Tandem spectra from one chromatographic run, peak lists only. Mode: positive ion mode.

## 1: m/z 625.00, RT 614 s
- 527.262 1000
- 507.330 714
- 463.303 634
- 467.205 542
- 388.394 455
- 371.164 396
- 386.342 358
- 550.462 345
- 615.314 341
- 551.357 334
- 328.301 270
- 528.266 251
- 290.248 224
- 201.047 208
- 310.251 197
- 278.249 194
- 296.238 194
- 279.094 186
- 508.334 180
- 340.301 179
- 595.381 170
- 308.237 166
- 443.242 159
- 529.277 158
- 98.962 152
- 342.317 148
- 302.249 143
- 326.285 137
- 464.306 134
- 278.191 132
- 284.237 131
- 282.223 127
- 316.301 126
- 298.253 125
- 616.319 117
- 322.253 116

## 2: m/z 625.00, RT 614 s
- 527.262 1000
- 507.329 988
- 463.303 685
- 467.206 674
- 371.163 606
- 388.394 576
- 551.355 555
- 615.315 376
- 328.300 319
- 290.249 290
- 550.462 276
- 528.266 264
- 508.333 264
- 278.248 256
- 310.252 246
- 296.238 245
- 386.342 243
- 279.095 240
- 595.381 232
- 302.249 225
- 201.047 225
- 342.316 198
- 340.301 193
- 308.237 192
- 365.146 181
- 278.191 169
- 284.238 166
- 91.055 162
- 98.962 161
- 443.239 159
- 326.284 159
- 316.300 155
- 282.222 155
- 294.224 148
- 552.359 146
- 464.306 145

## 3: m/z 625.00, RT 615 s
- 507.330 1000
- 527.262 812
- 371.163 747
- 551.356 674
- 467.206 604
- 463.302 532
- 388.394 460
- 615.315 332
- 595.382 330
- 328.300 303
- 508.333 262
- 290.248 239
- 279.095 239
- 278.248 230
- 201.047 225
- 296.238 223
- 365.147 213
- 310.254 209
- 528.266 204
- 340.300 191
- 552.359 189
- 98.962 184
- 302.248 177
- 342.316 172
- 308.237 164
- 443.241 157
- 282.222 152
- 550.463 147
- 278.190 146
- 284.238 145
- 316.300 142
- 330.317 138
- 326.285 134
- 386.343 132
- 298.253 130
- 91.054 128

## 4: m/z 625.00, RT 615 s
- 507.330 1000
- 371.164 854
- 551.356 774
- 527.262 654
- 467.206 606
- 595.382 438
- 463.304 428
- 388.395 381
- 328.300 300
- 615.316 281
- 365.146 254
- 290.248 248
- 508.333 247
- 201.047 240
- 278.248 237
- 279.095 223
- 296.237 219
- 552.360 206
- 310.253 198
- 340.301 183
- 308.237 176
- 528.267 176
- 284.237 173
- 302.248 172
- 254.286 163
- 98.962 162
- 342.316 155
- 316.300 148
- 372.166 146
- 298.253 144
- 443.240 144
- 282.223 143
- 326.285 140
- 495.294 139
- 278.192 139
- 322.253 131

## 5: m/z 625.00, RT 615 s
- 371.164 1000
- 507.329 945
- 551.356 890
- 527.263 630
- 595.382 529
- 467.206 506
- 365.147 336
- 463.303 312
- 328.300 299
- 615.315 291
- 290.249 247
- 508.334 240
- 279.095 240
- 552.359 239
- 201.047 238
- 296.239 222
- 278.249 222
- 388.394 217
- 310.253 206
- 340.301 184
- 342.316 179
- 284.238 179
- 495.293 178
- 302.249 169
- 308.240 167
- 528.267 162
- 372.167 156
- 278.191 152
- 298.252 152
- 316.301 152
- 596.387 150
- 254.284 150
- 443.242 136
- 282.223 135
- 167.994 135
- 322.253 134

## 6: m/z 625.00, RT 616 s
- 371.164 1000
- 551.356 814
- 507.330 798
- 527.262 662
- 595.382 612
- 467.206 443
- 365.146 350
- 615.315 249
- 167.995 239
- 328.300 237
- 290.249 225
- 463.304 222
- 201.047 217
- 552.359 217
- 279.095 216
- 508.334 200
- 495.295 192
- 278.249 189
- 296.238 187
- 316.301 187
- 596.386 180
- 310.253 168
- 308.236 165
- 278.192 164
- 372.167 159
- 528.266 155
- 284.238 154
- 340.300 150
- 302.249 149
- 98.962 147
- 342.317 142
- 298.253 142
- 326.285 131
- 282.224 130
- 145.101 128
- 311.248 123

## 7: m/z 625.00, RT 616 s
- 371.163 1000
- 551.356 765
- 527.262 684
- 595.382 628
- 507.329 623
- 365.146 337
- 467.205 336
- 167.994 297
- 316.300 254
- 328.299 216
- 279.094 216
- 552.360 214
- 201.047 200
- 296.238 199
- 615.314 197
- 290.248 191
- 528.266 188
- 278.249 185
- 463.302 181
- 495.294 171
- 596.386 168
- 372.167 160
- 145.101 158
- 508.334 157
- 310.253 155
- 308.238 143
- 284.238 143
- 298.253 142
- 340.301 141
- 342.316 133
- 278.191 130
- 302.249 126
- 395.183 124
- 98.962 120
- 326.285 115
- 133.086 107

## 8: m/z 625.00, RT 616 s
- 371.164 1000
- 527.262 723
- 551.355 714
- 595.383 658
- 507.329 463
- 365.146 351
- 167.994 331
- 316.300 286
- 467.206 260
- 328.301 197
- 528.266 194
- 201.048 177
- 596.387 175
- 145.102 172
- 615.315 168
- 296.238 168
- 278.249 167
- 279.094 167
- 372.167 166
- 290.249 164
- 552.359 156
- 308.238 142
- 298.253 139
- 463.302 136
- 310.253 133
- 284.237 132
- 278.192 131
- 340.299 125
- 332.296 124
- 495.294 122
- 98.962 122
- 105.070 120
- 395.184 118
- 342.317 107
- 508.333 104
- 480.422 104

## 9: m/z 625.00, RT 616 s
- 371.163 1000
- 527.262 816
- 595.382 645
- 551.355 620
- 365.147 353
- 507.328 337
- 167.994 325
- 316.300 302
- 528.266 219
- 467.205 197
- 328.300 193
- 596.386 191
- 296.238 166
- 279.094 160
- 372.167 160
- 145.101 156
- 552.360 155
- 201.047 154
- 290.249 153
- 332.295 147
- 615.315 145
- 278.249 141
- 310.253 137
- 298.253 133
- 284.238 130
- 308.238 128
- 340.301 124
- 395.184 120
- 463.300 117
- 163.112 116
- 264.176 116
- 133.087 114
- 98.962 111
- 278.191 107
- 105.070 105
- 322.253 102

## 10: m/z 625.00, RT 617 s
- 371.163 1000
- 527.262 858
- 595.382 661
- 551.355 526
- 365.146 351
- 316.301 307
- 167.994 277
- 507.329 267
- 528.266 218
- 328.301 188
- 596.386 186
- 279.095 177
- 201.047 176
- 296.237 173
- 332.296 172
- 145.102 166
- 372.166 158
- 290.248 148
- 278.249 143
- 467.207 142
- 310.253 142
- 298.252 138
- 284.238 136
- 552.359 133
- 412.395 130
- 340.301 130
- 615.315 125
- 264.176 123
- 480.421 116
- 308.239 114
- 278.191 112
- 98.962 111
- 226.253 108
- 342.317 107
- 463.300 107
- 105.071 107

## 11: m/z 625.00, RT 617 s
- 371.163 1000
- 527.262 893
- 595.382 596
- 551.354 410
- 365.146 345
- 316.301 231
- 412.393 228
- 528.265 228
- 507.327 207
- 167.994 199
- 596.385 180
- 372.168 180
- 328.300 178
- 279.095 157
- 201.047 155
- 296.238 147
- 290.248 145
- 340.301 135
- 278.249 132
- 310.252 132
- 284.238 123
- 145.101 121
- 264.176 114
- 342.316 111
- 552.360 110
- 133.087 110
- 467.206 110
- 308.238 108
- 278.191 106
- 298.253 103
- 332.295 102
- 98.962 101
- 615.315 100
- 383.118 91
- 291.235 90
- 326.284 89

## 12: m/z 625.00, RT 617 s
- 371.163 1000
- 527.261 867
- 595.381 533
- 412.393 366
- 551.354 346
- 365.146 345
- 528.267 229
- 316.300 199
- 507.328 196
- 328.301 196
- 372.167 165
- 201.047 164
- 296.237 159
- 290.249 159
- 279.095 157
- 596.385 143
- 278.249 138
- 310.253 138
- 284.238 135
- 340.301 132
- 167.994 129
- 298.253 128
- 264.176 128
- 98.962 125
- 308.237 122
- 133.087 119
- 342.315 105
- 278.190 104
- 322.252 100
- 383.118 99
- 615.315 98
- 413.397 94
- 326.285 93
- 291.236 93
- 145.102 92
- 302.248 90

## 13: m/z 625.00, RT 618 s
- 371.163 1000
- 527.262 802
- 595.381 463
- 412.394 462
- 365.146 349
- 551.352 272
- 528.266 218
- 328.300 207
- 372.166 177
- 279.095 177
- 507.328 164
- 296.238 161
- 290.248 157
- 201.047 149
- 298.252 146
- 316.301 143
- 278.248 133
- 310.253 133
- 98.962 132
- 133.087 131
- 413.398 131
- 596.387 126
- 308.237 126
- 340.301 123
- 264.175 121
- 284.238 118
- 278.190 108
- 311.251 104
- 297.234 99
- 322.252 98
- 342.316 97
- 326.285 95
- 383.119 92
- 312.270 89
- 302.250 85
- 615.316 83

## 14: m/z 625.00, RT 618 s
- 371.163 1000
- 527.262 690
- 412.395 517
- 595.381 355
- 365.146 319
- 340.394 304
- 328.301 210
- 551.353 207
- 528.266 173
- 201.047 169
- 279.095 169
- 296.238 167
- 372.167 166
- 298.253 146
- 310.253 142
- 290.248 135
- 316.301 134
- 413.398 132
- 507.327 130
- 340.301 122
- 278.248 121
- 98.962 120
- 133.087 120
- 284.237 117
- 264.175 114
- 308.238 113
- 278.191 101
- 322.252 100
- 596.385 99
- 463.280 96
- 487.233 94
- 342.316 90
- 311.253 89
- 326.285 89
- 312.268 85
- 302.248 84

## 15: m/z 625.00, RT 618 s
- 371.163 1000
- 340.394 884
- 527.262 617
- 412.394 497
- 365.146 325
- 595.380 293
- 328.301 224
- 341.398 204
- 279.096 202
- 296.238 195
- 201.047 176
- 551.351 176
- 298.253 170
- 290.249 167
- 372.168 166
- 528.266 155
- 310.252 142
- 278.249 141
- 98.962 139
- 340.300 136
- 308.238 134
- 487.234 133
- 413.398 129
- 284.237 127
- 316.300 123
- 133.087 123
- 507.307 117
- 278.191 113
- 264.175 110
- 342.316 108
- 322.251 106
- 326.284 102
- 523.402 99
- 529.316 98
- 312.268 97
- 485.290 97

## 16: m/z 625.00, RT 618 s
- 340.394 1000
- 371.163 566
- 527.262 304
- 412.394 247
- 341.397 231
- 365.146 177
- 595.377 149
- 328.300 138
- 296.237 125
- 279.095 124
- 551.349 109
- 201.047 108
- 290.249 107
- 298.252 99
- 507.307 95
- 487.232 92
- 372.166 89
- 310.252 86
- 284.238 84
- 278.248 83
- 340.300 83
- 133.087 77
- 528.267 75
- 316.300 74
- 311.248 74
- 308.238 72
- 278.191 72
- 98.962 71
- 463.278 67
- 413.397 63
- 322.253 62
- 342.316 61
- 529.316 61
- 282.223 58
- 344.331 58
- 523.400 56

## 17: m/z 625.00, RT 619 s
- 340.394 1000
- 371.163 268
- 341.398 232
- 527.262 146
- 365.146 86
- 279.095 86
- 328.300 82
- 412.395 81
- 201.046 69
- 296.237 66
- 487.232 66
- 551.341 65
- 298.253 64
- 507.308 61
- 595.375 56
- 340.301 51
- 310.253 50
- 290.248 50
- 463.282 49
- 284.238 48
- 308.238 47
- 98.962 45
- 344.332 44
- 372.168 44
- 529.318 43
- 278.191 42
- 316.301 40
- 385.294 40
- 485.290 40
- 278.249 38
- 326.285 37
- 311.247 36
- 342.316 35
- 528.267 35
- 322.253 33
- 573.344 32

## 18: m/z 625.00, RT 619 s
- 340.394 1000
- 371.163 250
- 341.398 230
- 527.262 143
- 328.300 83
- 487.232 78
- 365.146 76
- 279.095 66
- 298.253 66
- 296.237 64
- 551.337 56
- 507.305 56
- 201.047 55
- 412.394 54
- 344.331 54
- 284.238 52
- 290.248 51
- 310.252 47
- 98.962 46
- 529.314 45
- 595.378 45
- 316.299 45
- 385.291 44
- 340.300 44
- 308.237 43
- 311.249 42
- 372.166 41
- 278.249 41
- 485.289 39
- 326.287 38
- 294.221 38
- 463.280 38
- 495.292 38
- 278.190 37
- 133.086 35
- 342.316 34

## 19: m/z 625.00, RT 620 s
- 340.394 1000
- 371.163 250
- 341.398 240
- 527.262 121
- 487.231 101
- 328.301 91
- 279.094 77
- 365.146 73
- 296.238 72
- 344.331 67
- 298.251 66
- 201.047 63
- 551.336 61
- 507.307 57
- 385.292 56
- 310.253 53
- 290.248 53
- 340.301 52
- 284.237 51
- 308.237 48
- 98.961 47
- 443.241 47
- 412.392 46
- 495.294 45
- 316.299 43
- 463.279 42
- 326.288 42
- 342.317 42
- 485.289 39
- 311.250 39
- 278.189 39
- 294.223 39
- 278.247 38
- 529.315 38
- 595.380 37
- 322.253 35

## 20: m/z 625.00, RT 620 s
- 340.394 1000
- 371.163 280
- 341.397 230
- 487.232 116
- 527.262 112
- 328.300 100
- 298.253 87
- 344.332 86
- 279.094 86
- 296.237 84
- 201.047 81
- 365.145 73
- 443.242 71
- 385.292 64
- 495.294 62
- 290.249 62
- 507.305 62
- 98.962 60
- 284.237 60
- 310.253 59
- 308.238 56
- 340.299 55
- 326.288 53
- 529.316 53
- 316.299 52
- 278.249 52
- 595.362 51
- 311.252 48
- 551.330 48
- 282.316 47
- 294.222 47
- 278.191 45
- 372.166 43
- 312.268 43
- 355.282 42
- 342.315 41

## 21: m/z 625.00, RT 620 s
- 340.394 1000
- 371.163 295
- 341.398 221
- 487.233 148
- 328.300 121
- 443.241 111
- 344.332 110
- 527.263 105
- 296.237 102
- 279.094 95
- 298.253 94
- 365.147 84
- 201.047 80
- 385.292 79
- 495.292 78
- 376.319 76
- 316.300 74
- 340.301 74
- 282.316 73
- 308.238 72
- 290.248 72
- 342.316 72
- 310.252 70
- 284.238 69
- 98.961 67
- 278.250 65
- 326.288 61
- 551.333 60
- 450.374 60
- 311.251 59
- 312.268 55
- 278.191 55
- 355.283 53
- 294.222 53
- 341.268 52
- 322.252 51

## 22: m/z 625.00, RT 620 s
- 340.394 1000
- 371.164 333
- 341.398 227
- 487.232 187
- 443.241 148
- 328.300 147
- 344.332 133
- 376.319 129
- 279.095 129
- 294.316 129
- 296.237 128
- 201.047 120
- 298.253 119
- 385.293 116
- 316.300 110
- 527.263 104
- 310.253 99
- 340.301 98
- 290.249 96
- 308.238 94
- 495.293 93
- 98.962 93
- 365.146 86
- 341.267 84
- 284.238 82
- 278.248 78
- 355.283 78
- 326.287 78
- 311.252 76
- 342.316 76
- 282.316 75
- 479.265 72
- 450.374 70
- 282.223 69
- 278.191 68
- 294.222 67

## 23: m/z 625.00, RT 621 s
- 340.394 1000
- 294.316 762
- 371.163 384
- 487.232 252
- 341.398 225
- 328.300 187
- 376.318 185
- 443.240 182
- 279.095 171
- 344.332 163
- 296.237 156
- 479.265 156
- 201.047 154
- 385.292 151
- 298.253 141
- 316.301 140
- 98.962 133
- 308.237 132
- 295.320 132
- 290.248 132
- 310.253 129
- 340.300 120
- 312.268 116
- 527.263 114
- 458.437 110
- 342.316 107
- 341.268 103
- 311.252 102
- 278.248 101
- 507.315 98
- 450.375 98
- 294.222 97
- 326.286 97
- 282.223 93
- 355.283 91
- 495.295 91

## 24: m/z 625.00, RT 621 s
- 294.316 1000
- 340.394 372
- 295.319 205
- 371.163 162
- 458.435 155
- 487.231 116
- 479.264 108
- 212.238 91
- 376.318 90
- 328.300 88
- 385.293 84
- 443.240 80
- 341.397 77
- 296.238 77
- 316.299 76
- 344.331 75
- 279.094 72
- 298.253 68
- 310.254 66
- 201.047 65
- 98.961 64
- 308.238 62
- 340.300 61
- 342.316 56
- 311.252 56
- 438.287 56
- 290.248 54
- 341.267 51
- 278.249 48
- 527.263 47
- 322.252 47
- 330.316 46
- 459.439 46
- 282.223 45
- 312.268 45
- 284.238 44

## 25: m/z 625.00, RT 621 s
- 294.316 1000
- 295.319 218
- 340.394 163
- 458.436 161
- 212.238 92
- 479.263 74
- 371.162 72
- 487.232 54
- 459.439 51
- 385.293 50
- 328.300 49
- 316.300 39
- 279.095 38
- 201.047 36
- 376.318 36
- 308.238 36
- 296.237 35
- 298.253 34
- 98.962 34
- 341.398 33
- 443.240 33
- 310.253 33
- 344.331 32
- 340.300 32
- 438.286 29
- 312.269 29
- 342.317 28
- 290.248 28
- 311.252 24
- 282.222 24
- 292.265 24
- 326.285 24
- 274.161 24
- 330.315 23
- 341.267 23
- 278.191 22

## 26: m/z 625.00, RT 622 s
- 294.316 1000
- 295.319 212
- 458.436 170
- 340.394 94
- 212.238 91
- 479.262 72
- 371.163 54
- 459.439 52
- 385.292 45
- 328.300 39
- 487.232 36
- 316.300 30
- 296.238 29
- 279.094 29
- 201.046 28
- 308.237 27
- 443.241 26
- 340.300 25
- 438.287 25
- 98.962 25
- 290.249 22
- 298.253 22
- 310.253 22
- 342.316 21
- 312.267 21
- 344.332 20
- 311.253 20
- 341.399 20
- 278.190 20
- 274.160 20
- 322.253 20
- 282.222 19
- 376.317 19
- 296.323 18
- 292.264 18
- 341.266 18

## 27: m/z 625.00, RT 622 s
- 294.316 1000
- 295.320 211
- 458.436 179
- 212.237 89
- 340.394 74
- 479.263 72
- 254.285 55
- 459.439 54
- 385.293 54
- 371.164 48
- 328.300 34
- 316.300 28
- 201.047 27
- 296.239 27
- 279.094 26
- 487.231 26
- 438.288 25
- 98.962 23
- 308.237 23
- 298.253 22
- 311.250 21
- 340.300 21
- 443.240 20
- 290.248 20
- 274.159 20
- 312.270 19
- 278.190 19
- 419.241 19
- 342.316 19
- 310.253 18
- 282.222 18
- 296.323 18
- 330.317 18
- 480.268 17
- 344.333 17
- 292.263 17

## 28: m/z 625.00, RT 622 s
- 294.316 1000
- 295.319 209
- 458.436 173
- 254.285 141
- 212.237 87
- 479.263 84
- 340.393 77
- 385.293 70
- 459.439 50
- 371.163 42
- 328.300 38
- 279.095 38
- 296.237 37
- 438.286 33
- 201.047 32
- 487.232 30
- 310.254 30
- 316.300 28
- 98.962 28
- 298.253 27
- 278.191 27
- 312.267 27
- 340.299 27
- 342.316 26
- 255.288 26
- 308.237 26
- 419.241 24
- 282.222 24
- 311.251 24
- 330.315 23
- 322.253 23
- 274.160 23
- 290.248 22
- 480.266 22
- 443.242 21
- 292.264 21

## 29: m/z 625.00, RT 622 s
- 294.316 1000
- 254.285 336
- 295.319 202
- 458.436 163
- 385.293 119
- 479.263 102
- 340.394 90
- 212.237 89
- 296.238 63
- 328.300 63
- 279.094 57
- 255.289 57
- 201.048 54
- 371.164 54
- 438.287 53
- 459.440 47
- 98.962 46
- 278.191 46
- 298.254 43
- 310.253 43
- 340.300 40
- 308.239 40
- 419.242 38
- 316.300 37
- 290.249 36
- 311.250 35
- 282.222 35
- 342.316 34
- 312.267 34
- 330.316 33
- 292.264 30
- 274.159 30
- 278.248 28
- 294.221 28
- 341.267 28
- 322.252 27

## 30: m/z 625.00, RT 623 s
- 294.316 1000
- 254.285 698
- 295.319 207
- 385.293 207
- 458.436 187
- 479.262 152
- 340.394 130
- 255.288 114
- 328.300 109
- 296.238 105
- 455.241 99
- 201.047 96
- 279.093 94
- 438.286 94
- 371.163 90
- 212.238 85
- 98.962 79
- 278.191 76
- 186.186 76
- 308.238 73
- 340.299 72
- 310.253 68
- 330.316 64
- 298.253 64
- 311.249 60
- 316.300 59
- 429.320 59
- 419.240 59
- 290.249 58
- 342.316 57
- 282.223 54
- 292.263 53
- 341.267 52
- 284.238 51
- 418.405 50
- 326.284 50

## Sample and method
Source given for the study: cover crops
Preparation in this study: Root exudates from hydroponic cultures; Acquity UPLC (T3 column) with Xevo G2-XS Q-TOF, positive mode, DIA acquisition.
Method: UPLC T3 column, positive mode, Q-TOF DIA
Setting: hydroponic
Material: root exudate
Project: CoverCrop RootExudates LCMS/MS DIA
Accession: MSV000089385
